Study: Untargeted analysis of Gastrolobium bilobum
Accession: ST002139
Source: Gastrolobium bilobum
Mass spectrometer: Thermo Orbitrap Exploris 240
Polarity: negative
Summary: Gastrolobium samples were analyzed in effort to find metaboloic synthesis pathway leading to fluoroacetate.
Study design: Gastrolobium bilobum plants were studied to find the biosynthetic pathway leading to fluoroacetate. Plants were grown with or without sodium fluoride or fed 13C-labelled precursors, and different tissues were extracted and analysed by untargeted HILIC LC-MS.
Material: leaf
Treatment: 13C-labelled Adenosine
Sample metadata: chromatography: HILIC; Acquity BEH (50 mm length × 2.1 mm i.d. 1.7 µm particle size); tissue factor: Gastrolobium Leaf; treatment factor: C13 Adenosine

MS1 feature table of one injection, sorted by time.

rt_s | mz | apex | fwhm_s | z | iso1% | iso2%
10 | 391.181 | 7.0e4 | 1 | - | - | -
10 | 395.190 | 6.9e4 | 1 | - | - | -
10 | 561.294 | 6.9e4 | 1 | - | - | -
10 | 264.160 | 6.6e4 | 1 | - | - | -
10 | 525.294 | 6.1e4 | 1 | - | - | -
10 | 398.201 | 5.8e4 | 1 | - | - | -
10 | 600.384 | 5.5e4 | 1 | - | - | -
10 | 382.333 | 3.8e5 | 1 | - | - | -
10 | 101.934 | 2.7e5 | 3 | - | - | -
10 | 346.177 | 2.2e5 | 1 | 1 | 23 | -
10 | 412.192 | 1.9e5 | 1 | - | - | -
10 | 556.458 | 1.4e5 | 1 | - | - | -
10 | 384.165 | 1.2e5 | 1 | - | - | -
10 | 399.323 | 1.2e5 | 1 | - | - | -
10 | 372.304 | 1.0e5 | 1 | - | - | -
10 | 263.165 | 9.2e4 | 1 | - | - | -
10 | 63.044 | 9.1e4 | 1 | - | - | -
10 | 145.931 | 7.6e4 | 2 | - | - | -
10 | 315.893 | 7.5e4 | 2 | - | - | -
10 | 479.354 | 7.3e4 | 1 | - | - | -
10 | 117.929 | 7.2e4 | 1 | - | - | -
10 | 62.985 | 6.9e4 | 2 | - | - | -
10 | 102.932 | 6.9e4 | 3 | - | - | -
10 | 157.931 | 6.5e4 | 3 | - | - | -
10 | 191.020 | 6.3e4 | 3 | - | - | -
10 | 285.117 | 6.2e4 | 1 | - | - | -
10 | 511.328 | 6.0e4 | 1 | - | - | -
10 | 572.453 | 5.7e4 | 1 | - | - | -
10 | 103.004 | 5.5e4 | 1 | - | - | -
10 | 311.169 | 5.1e5 | 1 | 1 | 17 | -
10 | 80.975 | 3.7e5 | 1 | - | - | -
10 | 477.254 | 3.5e5 | 1 | 1 | 26 | -
10 | 325.184 | 3.4e5 | 1 | 1 | 24 | -
10 | 195.139 | 3.2e5 | 1 | - | - | -
10 | 580.340 | 2.5e5 | 1 | 1 | 42 | -
10 | 297.153 | 2.5e5 | 1 | 1 | 16 | -
10 | 371.259 | 2.0e5 | 1 | 1 | 28 | -
10 | 395.244 | 1.9e5 | 1 | 1 | 21 | -
10 | 63.993 | 1.7e5 | 1 | - | - | -
10 | 379.195 | 1.5e5 | 1 | - | - | -
